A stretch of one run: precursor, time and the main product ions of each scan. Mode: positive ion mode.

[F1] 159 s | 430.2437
m/z=102.096, I=4 / m/z=117.016, I=4 / m/z=123.116, I=20 / m/z=159.067, I=22 / m/z=216.091, I=7 / m/z=216.124, I=100 /
m/z=217.127, I=19 / m/z=218.131, I=7 / m/z=242.152, I=6 / m/z=430.245, I=97

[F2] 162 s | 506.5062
m/z=86.097, I=59 / m/z=129.100, I=77 / m/z=130.048, I=41 / m/z=295.677, I=36 / m/z=404.652, I=41 / m/z=427.923, I=35 /
m/z=498.290, I=34 / m/z=502.229, I=36 / m/z=504.535, I=33 / m/z=506.501, I=100

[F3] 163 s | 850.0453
m/z=209.082, I=17 / m/z=227.925, I=14 / m/z=246.918, I=13 / m/z=248.908, I=15 / m/z=304.356, I=12 / m/z=807.931, I=11 /
m/z=807.996, I=100 / m/z=808.075, I=12 / m/z=808.996, I=13 / m/z=850.041, I=19

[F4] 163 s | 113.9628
m/z=90.949, I=21 / m/z=113.962, I=100

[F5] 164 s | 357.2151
m/z=123.117, I=12 / m/z=143.093, I=16 / m/z=159.072, I=10 / m/z=176.094, I=20 / m/z=202.106, I=11 / m/z=216.122, I=17 /
m/z=250.153, I=66 / m/z=264.063, I=11 / m/z=325.119, I=12 / m/z=357.219, I=100

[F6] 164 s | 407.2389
m/z=86.096, I=13 / m/z=128.106, I=62 / m/z=129.111, I=12 / m/z=245.182, I=16 / m/z=287.195, I=100 / m/z=288.202, I=16 /
m/z=323.197, I=20 / m/z=324.200, I=12 / m/z=371.222, I=9 / m/z=407.241, I=23

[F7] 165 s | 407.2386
m/z=86.095, I=9 / m/z=128.106, I=56 / m/z=129.110, I=8 / m/z=230.140, I=8 / m/z=245.186, I=24 / m/z=287.198, I=100 /
m/z=288.198, I=18 / m/z=323.201, I=8 / m/z=371.217, I=8 / m/z=407.238, I=36

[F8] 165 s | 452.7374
m/z=86.098, I=7 / m/z=155.082, I=9 / m/z=263.139, I=100 / m/z=264.140, I=18 / m/z=350.170, I=11 / m/z=361.192, I=15 /
m/z=370.200, I=16 / m/z=371.207, I=8 / m/z=408.251, I=8 / m/z=452.739, I=28

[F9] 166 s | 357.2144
m/z=115.037, I=8 / m/z=123.115, I=25 / m/z=143.094, I=18 / m/z=159.064, I=20 / m/z=202.107, I=34 / m/z=216.123, I=42 /
m/z=217.123, I=10 / m/z=250.154, I=65 / m/z=251.164, I=7 / m/z=357.215, I=100

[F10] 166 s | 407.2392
m/z=128.107, I=71 / m/z=141.093, I=12 / m/z=236.025, I=11 / m/z=245.190, I=25 / m/z=246.185, I=13 / m/z=287.197, I=100 /
m/z=288.201, I=28 / m/z=323.199, I=19 / m/z=371.221, I=13 / m/z=407.235, I=41

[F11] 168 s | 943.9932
m/z=159.089, I=17 / m/z=297.163, I=11 / m/z=324.151, I=12 / m/z=456.180, I=15 / m/z=484.950, I=11 / m/z=522.218, I=11 /
m/z=830.646, I=11 / m/z=935.860, I=14 / m/z=942.464, I=47 / m/z=943.991, I=100

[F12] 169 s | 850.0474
m/z=227.924, I=8 / m/z=297.960, I=8 / m/z=573.077, I=8 / m/z=675.977, I=9 / m/z=676.970, I=7 / m/z=711.748, I=12 /
m/z=807.722, I=8 / m/z=808.007, I=100 / m/z=809.002, I=17 / m/z=850.052, I=32

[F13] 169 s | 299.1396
m/z=85.063, I=9 / m/z=86.098, I=10 / m/z=158.096, I=9 / m/z=167.068, I=15 / m/z=182.925, I=9 / m/z=197.078, I=9 /
m/z=211.124, I=13 / m/z=225.104, I=16 / m/z=239.115, I=14 / m/z=299.140, I=100

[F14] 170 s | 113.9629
m/z=87.048, I=16 / m/z=88.023, I=3 / m/z=90.947, I=12 / m/z=113.963, I=100

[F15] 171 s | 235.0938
m/z=97.029, I=12 / m/z=98.987, I=12 / m/z=111.083, I=16 / m/z=145.988, I=16 / m/z=153.014, I=13 / m/z=186.054, I=16 /
m/z=194.996, I=16 / m/z=195.915, I=12 / m/z=196.072, I=14 / m/z=235.094, I=100

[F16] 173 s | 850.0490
m/z=135.977, I=13 / m/z=250.979, I=16 / m/z=361.962, I=18 / m/z=455.914, I=15 / m/z=639.244, I=18 / m/z=655.976, I=13 /
m/z=675.976, I=18 / m/z=807.994, I=100 / m/z=809.002, I=27 / m/z=850.040, I=29

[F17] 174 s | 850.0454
m/z=136.076, I=9 / m/z=164.925, I=10 / m/z=183.117, I=8 / m/z=248.915, I=13 / m/z=342.054, I=8 / m/z=612.868, I=11 /
m/z=673.963, I=8 / m/z=675.984, I=16 / m/z=808.003, I=100 / m/z=808.989, I=12

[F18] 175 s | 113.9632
m/z=90.947, I=37 / m/z=95.086, I=37 / m/z=113.964, I=100

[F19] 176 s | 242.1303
m/z=139.037, I=37 / m/z=168.058, I=100 / m/z=185.983, I=50 / m/z=186.065, I=70 / m/z=197.137, I=39 / m/z=198.183, I=41 /
m/z=200.871, I=40 / m/z=202.944, I=43 / m/z=221.015, I=34 / m/z=227.193, I=35

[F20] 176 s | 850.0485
m/z=268.175, I=8 / m/z=274.094, I=8 / m/z=299.924, I=12 / m/z=486.278, I=8 / m/z=535.277, I=9 / m/z=653.066, I=8 /
m/z=808.004, I=100 / m/z=808.107, I=11 / m/z=808.996, I=15 / m/z=850.048, I=22

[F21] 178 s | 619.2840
m/z=125.991, I=18 / m/z=181.085, I=23 / m/z=246.917, I=19 / m/z=425.241, I=52 / m/z=443.250, I=26 / m/z=444.260, I=17 /
m/z=477.992, I=23 / m/z=540.000, I=28 / m/z=601.277, I=43 / m/z=619.288, I=100

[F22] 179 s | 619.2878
m/z=86.098, I=32 / m/z=269.937, I=29 / m/z=425.245, I=100 / m/z=426.237, I=68 / m/z=455.979, I=44 / m/z=477.990, I=35 /
m/z=540.010, I=93 / m/z=558.030, I=42 / m/z=601.287, I=30 / m/z=619.285, I=39

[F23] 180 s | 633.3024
m/z=149.059, I=17 / m/z=166.062, I=38 / m/z=181.085, I=74 / m/z=182.087, I=13 / m/z=197.049, I=10 / m/z=277.191, I=22 /
m/z=278.192, I=11 / m/z=457.272, I=59 / m/z=458.263, I=13 / m/z=633.300, I=100

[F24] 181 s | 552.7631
m/z=86.096, I=100 / m/z=115.961, I=22 / m/z=132.101, I=27 / m/z=152.082, I=17 / m/z=173.137, I=15 / m/z=245.187, I=20 /
m/z=366.154, I=15 / m/z=469.202, I=18 / m/z=478.213, I=34 / m/z=527.490, I=18

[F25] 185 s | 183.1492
m/z=84.959, I=6 / m/z=97.967, I=5 / m/z=141.959, I=20 / m/z=142.966, I=8 / m/z=156.139, I=100 / m/z=157.142, I=10 /
m/z=159.970, I=17 / m/z=164.002, I=6 / m/z=177.980, I=13 / m/z=183.151, I=63

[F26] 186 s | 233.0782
m/z=84.959, I=7 / m/z=128.985, I=7 / m/z=131.002, I=10 / m/z=133.033, I=8 / m/z=143.080, I=7 / m/z=155.078, I=7 /
m/z=190.960, I=9 / m/z=191.026, I=7 / m/z=231.091, I=8 / m/z=233.080, I=100

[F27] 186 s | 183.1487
m/z=97.966, I=23 / m/z=114.962, I=17 / m/z=115.004, I=18 / m/z=141.956, I=75 / m/z=156.136, I=100 / m/z=157.140, I=19 /
m/z=159.970, I=63 / m/z=163.010, I=15 / m/z=172.963, I=17 / m/z=183.152, I=63

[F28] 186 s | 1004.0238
m/z=83.022, I=13 / m/z=558.700, I=10 / m/z=630.889, I=8 / m/z=737.270, I=9 / m/z=747.891, I=9 / m/z=942.970, I=9 /
m/z=943.991, I=100 / m/z=944.993, I=22 / m/z=947.907, I=8 / m/z=999.983, I=9

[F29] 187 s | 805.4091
m/z=130.065, I=23 / m/z=159.090, I=23 / m/z=170.059, I=24 / m/z=216.103, I=31 / m/z=225.102, I=11 / m/z=228.096, I=11 /
m/z=316.130, I=18 / m/z=385.147, I=11 / m/z=386.133, I=10 / m/z=805.407, I=100

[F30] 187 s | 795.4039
m/z=110.071, I=41 / m/z=134.065, I=25 / m/z=200.104, I=38 / m/z=263.140, I=25 / m/z=328.713, I=24 / m/z=780.421, I=25 /
m/z=791.512, I=24 / m/z=791.806, I=66 / m/z=791.942, I=24 / m/z=795.403, I=100

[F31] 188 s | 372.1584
m/z=82.002, I=10 / m/z=148.051, I=50 / m/z=149.054, I=9 / m/z=149.087, I=11 / m/z=169.105, I=8 / m/z=176.081, I=89 /
m/z=177.082, I=15 / m/z=199.029, I=8 / m/z=207.911, I=10 / m/z=372.162, I=100

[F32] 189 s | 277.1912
m/z=122.094, I=10 / m/z=151.076, I=17 / m/z=165.090, I=15 / m/z=177.093, I=9 / m/z=203.092, I=7 / m/z=218.120, I=8 /
m/z=260.137, I=7 / m/z=260.166, I=20 / m/z=261.166, I=12 / m/z=277.193, I=100

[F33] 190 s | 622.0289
m/z=184.073, I=5 / m/z=186.961, I=4 / m/z=212.912, I=4 / m/z=226.912, I=5 / m/z=227.925, I=4 / m/z=247.932, I=5 /
m/z=349.962, I=5 / m/z=540.002, I=12 / m/z=558.016, I=5 / m/z=622.029, I=100

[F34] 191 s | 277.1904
m/z=96.080, I=15 / m/z=165.094, I=18 / m/z=167.083, I=10 / m/z=174.067, I=10 / m/z=218.123, I=11 / m/z=226.109, I=11 /
m/z=253.091, I=14 / m/z=260.167, I=59 / m/z=261.171, I=13 / m/z=277.188, I=100

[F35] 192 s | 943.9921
m/z=193.081, I=15 / m/z=279.012, I=17 / m/z=290.192, I=18 / m/z=332.167, I=20 / m/z=496.969, I=15 / m/z=671.507, I=19 /
m/z=735.452, I=16 / m/z=852.656, I=25 / m/z=903.075, I=18 / m/z=943.991, I=100

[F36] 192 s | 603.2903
m/z=150.067, I=12 / m/z=165.090, I=64 / m/z=255.111, I=48 / m/z=285.124, I=20 / m/z=301.119, I=24 / m/z=301.153, I=17 /
m/z=427.257, I=40 / m/z=428.258, I=12 / m/z=601.266, I=98 / m/z=603.289, I=100

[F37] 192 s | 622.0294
m/z=165.091, I=16 / m/z=166.093, I=5 / m/z=285.955, I=4 / m/z=290.925, I=4 / m/z=391.979, I=4 / m/z=441.257, I=4 /
m/z=540.003, I=20 / m/z=618.304, I=6 / m/z=619.306, I=9 / m/z=622.030, I=100

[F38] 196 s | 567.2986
m/z=81.032, I=21 / m/z=89.062, I=25 / m/z=184.077, I=28 / m/z=215.135, I=23 / m/z=371.018, I=26 / m/z=415.907, I=24 /
m/z=539.504, I=21 / m/z=547.541, I=22 / m/z=564.272, I=20 / m/z=567.303, I=100

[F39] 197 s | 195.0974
m/z=95.083, I=28 / m/z=105.033, I=39 / m/z=121.085, I=22 / m/z=135.043, I=24 / m/z=135.959, I=33 / m/z=153.978, I=23 /
m/z=170.940, I=27 / m/z=172.987, I=23 / m/z=192.013, I=28 / m/z=195.098, I=100

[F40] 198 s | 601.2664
m/z=255.112, I=27 / m/z=283.116, I=21 / m/z=285.123, I=46 / m/z=299.140, I=25 / m/z=300.129, I=28 / m/z=301.119, I=29 /
m/z=301.162, I=36 / m/z=426.726, I=17 / m/z=599.272, I=21 / m/z=601.270, I=100

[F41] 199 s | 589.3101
m/z=177.115, I=21 / m/z=293.057, I=19 / m/z=321.049, I=19 / m/z=326.073, I=23 / m/z=368.014, I=19 / m/z=479.424, I=21 /
m/z=578.274, I=38 / m/z=578.836, I=32 / m/z=586.311, I=34 / m/z=589.313, I=100

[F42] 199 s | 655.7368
m/z=184.074, I=22 / m/z=200.044, I=16 / m/z=213.086, I=22 / m/z=225.103, I=19 / m/z=263.136, I=19 / m/z=297.141, I=20 /
m/z=488.227, I=24 / m/z=492.229, I=18 / m/z=539.589, I=100 / m/z=553.847, I=18

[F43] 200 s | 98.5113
m/z=87.005, I=72 / m/z=89.067, I=7 / m/z=96.008, I=100 / m/z=96.035, I=23

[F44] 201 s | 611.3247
m/z=133.085, I=11 / m/z=166.058, I=11 / m/z=178.121, I=9 / m/z=184.071, I=7 / m/z=185.067, I=8 / m/z=261.132, I=10 /
m/z=441.007, I=8 / m/z=600.341, I=9 / m/z=608.318, I=33 / m/z=611.322, I=100

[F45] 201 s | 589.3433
m/z=89.059, I=12 / m/z=225.102, I=12 / m/z=226.106, I=17 / m/z=285.121, I=11 / m/z=286.123, I=13 / m/z=299.141, I=13 /
m/z=300.143, I=19 / m/z=569.250, I=15 / m/z=586.275, I=100 / m/z=587.280, I=13

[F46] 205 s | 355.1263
m/z=85.025, I=14 / m/z=184.133, I=14 / m/z=184.171, I=26 / m/z=187.006, I=19 / m/z=249.128, I=15 / m/z=270.068, I=14 /
m/z=295.190, I=15 / m/z=323.101, I=100 / m/z=324.105, I=17 / m/z=355.128, I=100

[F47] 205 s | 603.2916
m/z=151.076, I=100 / m/z=165.094, I=6 / m/z=277.189, I=7 / m/z=289.188, I=13 / m/z=303.780, I=8 / m/z=427.259, I=64 /
m/z=428.268, I=15 / m/z=459.142, I=8 / m/z=600.302, I=6 / m/z=603.288, I=92

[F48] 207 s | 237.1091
m/z=124.034, I=10 / m/z=131.001, I=13 / m/z=135.076, I=8 / m/z=177.089, I=32 / m/z=178.121, I=9 / m/z=190.118, I=9 /
m/z=191.070, I=10 / m/z=213.000, I=10 / m/z=233.069, I=12 / m/z=237.112, I=100

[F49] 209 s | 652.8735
m/z=89.061, I=90 / m/z=101.069, I=54 / m/z=132.077, I=59 / m/z=184.075, I=100 / m/z=224.117, I=60 / m/z=305.151, I=74 /
m/z=437.238, I=91 / m/z=481.269, I=56 / m/z=525.305, I=68 / m/z=622.846, I=57

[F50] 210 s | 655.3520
m/z=133.087, I=21 / m/z=217.102, I=12 / m/z=244.135, I=12 / m/z=256.001, I=12 / m/z=514.592, I=13 / m/z=521.285, I=12 /
m/z=551.139, I=11 / m/z=652.338, I=18 / m/z=652.875, I=19 / m/z=655.355, I=100

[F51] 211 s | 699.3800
m/z=133.090, I=21 / m/z=195.117, I=16 / m/z=287.048, I=20 / m/z=309.016, I=18 / m/z=371.165, I=18 / m/z=418.860, I=17 /
m/z=669.362, I=38 / m/z=683.333, I=16 / m/z=696.882, I=27 / m/z=699.380, I=100

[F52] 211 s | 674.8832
m/z=89.060, I=88 / m/z=133.082, I=100 / m/z=370.803, I=56 / m/z=432.974, I=55 / m/z=447.053, I=65 / m/z=543.285, I=67 /
m/z=550.001, I=77 / m/z=666.371, I=95 / m/z=666.872, I=88 / m/z=667.383, I=71

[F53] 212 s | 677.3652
m/z=89.060, I=26 / m/z=133.088, I=18 / m/z=177.113, I=10 / m/z=384.217, I=7 / m/z=622.868, I=7 / m/z=649.461, I=9 /
m/z=666.877, I=23 / m/z=674.355, I=34 / m/z=674.842, I=9 / m/z=677.364, I=100

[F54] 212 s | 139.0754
m/z=78.996, I=6 / m/z=79.021, I=7 / m/z=97.995, I=11 / m/z=117.015, I=6 / m/z=119.978, I=5 / m/z=121.029, I=9 /
m/z=134.889, I=8 / m/z=139.077, I=100

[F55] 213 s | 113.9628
m/z=88.020, I=8 / m/z=90.945, I=7 / m/z=95.025, I=7 / m/z=113.963, I=100

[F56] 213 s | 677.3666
m/z=133.085, I=16 / m/z=349.185, I=15 / m/z=375.215, I=11 / m/z=481.002, I=10 / m/z=509.033, I=11 / m/z=666.366, I=20 /
m/z=674.850, I=15 / m/z=675.358, I=11 / m/z=675.386, I=13 / m/z=677.370, I=100

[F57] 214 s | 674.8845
m/z=243.126, I=78 / m/z=258.978, I=63 / m/z=325.815, I=91 / m/z=350.191, I=72 / m/z=357.962, I=75 / m/z=393.206, I=100 /
m/z=521.603, I=73 / m/z=563.050, I=61 / m/z=648.962, I=64 / m/z=655.359, I=66

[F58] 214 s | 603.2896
m/z=104.105, I=4 / m/z=136.045, I=7 / m/z=151.074, I=73 / m/z=233.156, I=5 / m/z=260.162, I=5 / m/z=289.190, I=8 /
m/z=427.261, I=83 / m/z=428.262, I=25 / m/z=429.266, I=9 / m/z=603.294, I=100

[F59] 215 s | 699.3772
m/z=89.058, I=20 / m/z=184.072, I=10 / m/z=216.013, I=10 / m/z=221.120, I=9 / m/z=589.181, I=9 / m/z=688.896, I=10 /
m/z=696.371, I=10 / m/z=696.892, I=18 / m/z=697.387, I=11 / m/z=699.377, I=100

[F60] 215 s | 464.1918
m/z=115.051, I=4 / m/z=137.059, I=9 / m/z=160.052, I=4 / m/z=175.073, I=5 / m/z=203.070, I=50 / m/z=204.076, I=6 /
m/z=288.159, I=100 / m/z=289.161, I=21 / m/z=290.168, I=3 / m/z=464.193, I=79

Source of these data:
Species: Homo sapiens
Instrument: maXis 4G
Preparation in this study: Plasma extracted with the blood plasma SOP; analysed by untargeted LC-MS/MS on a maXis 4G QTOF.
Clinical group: liver cirrhosis
Material: blood plasma
Dataset: Nobel twin study blood plasma
Keywords: blood, serum, twins, NAFLD, Cirrhosis
MassIVE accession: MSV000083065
